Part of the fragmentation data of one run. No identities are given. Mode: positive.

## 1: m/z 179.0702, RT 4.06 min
S, >20%: m/z 91.0545 / 123.0804 / 133.0647 / 151.0752 / 179.0702
M, 5-20%: m/z 81.0339 / 93.0703 / 119.0493 / 121.0648 / 136.0280 / 136.0516 / 137.0596 / 145.0332 / 164.0466

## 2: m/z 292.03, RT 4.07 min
S, >20%: m/z 269.0106 / 287.0211
M, 5-20%: m/z 250.9996 / 270.0137
W, <5%: m/z 268.0150 / 288.0240 / 292.0267

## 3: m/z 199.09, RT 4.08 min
S, >20%: m/z 152.0788 / 180.0737
M, 5-20%: m/z 134.0682 / 151.0754 / 153.0808 / 156.0737 / 181.0755 / 199.0860
W, <5%: m/z 92.0579 / 120.0526 / 124.0839 / 138.0634 / 155.0702 / 179.0703

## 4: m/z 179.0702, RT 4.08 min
S, >20%: m/z 91.0546 / 123.0806 / 133.0648 / 151.0753 / 179.0702
M, 5-20%: m/z 81.0340 / 93.0703 / 103.0545 / 119.0494 / 121.0650 / 136.0518 / 137.0600 / 152.0787 / 164.0467

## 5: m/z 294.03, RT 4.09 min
S, >20%: m/z 227.9926 / 241.9719 / 255.9873 / 270.0135 / 271.0113 / 287.9772 / 289.0215
M, 5-20%: m/z 229.0005 / 241.0004 / 246.0033 / 253.0001 / 259.0106 / 269.0109 / 288.0240

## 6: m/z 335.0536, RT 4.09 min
S, >20%: m/z 271.0110 / 289.0215
M, 5-20%: m/z 241.9716 / 253.0001 / 255.9873 / 270.0132 / 290.0237
W, <5%: m/z 227.9929 / 269.0111 / 272.0124 / 284.9916 / 287.9779 / 288.0236 / 294.0272

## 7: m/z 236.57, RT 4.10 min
S, >20%: m/z 151.0754 / 155.0702 / 179.0703 / 197.0809 / 235.0275
M, 5-20%: m/z 137.0600 / 145.0333 / 180.0734 / 198.0841
W, <5%: m/z 123.0805 / 136.0284 / 156.0737 / 181.0491 / 204.0551

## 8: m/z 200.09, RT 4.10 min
S, >20%: m/z 153.0808 / 181.0757
M, 5-20%: m/z 151.0754 / 152.0788 / 157.0752 / 179.0705 / 182.0782 / 200.0887
W, <5%: m/z 91.0546 / 123.0804 / 133.0649 / 154.0832 / 155.0702 / 180.0737

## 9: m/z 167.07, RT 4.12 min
S, >20%: m/z 167.0703
M, 5-20%: m/z 67.0185 / 69.0341 / 107.0495 / 111.0444 / 139.0754 / 149.0599
W, <5%: m/z 79.0547 / 81.0703 / 111.0807 / 116.9722 / 121.0649 / 135.0438 / 144.0146

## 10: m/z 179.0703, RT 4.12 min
S, >20%: m/z 91.0547 / 123.0807 / 133.0649 / 151.0755 / 179.0703
M, 5-20%: m/z 81.0341 / 93.0704 / 103.0548 / 108.0570 / 119.0494 / 121.0650 / 136.0520 / 137.0600 / 164.0468

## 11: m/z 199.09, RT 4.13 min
S, >20%: m/z 152.0787 / 180.0736
M, 5-20%: m/z 134.0682 / 151.0754 / 153.0809 / 156.0737 / 181.0756
W, <5%: m/z 92.0580 / 120.0526 / 124.0840 / 138.0633 / 155.0703 / 157.0751 / 179.0704

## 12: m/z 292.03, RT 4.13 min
S, >20%: m/z 269.0107 / 287.0212
M, 5-20%: m/z 250.9996 / 270.0134
W, <5%: m/z 268.0160 / 282.9883 / 288.0237 / 292.0264

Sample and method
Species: Euphorbiaceae
MS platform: Q-Exactive Plus
Preparation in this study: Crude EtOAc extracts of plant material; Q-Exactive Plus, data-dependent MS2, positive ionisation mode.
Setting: New Caledonia
Extract: ethyl acetate
Material: plant crude extract
Method: Q-Exactive Plus, ddMS2, positive mode
Study: New Caledonian Euphorbiaceae part1
Accession: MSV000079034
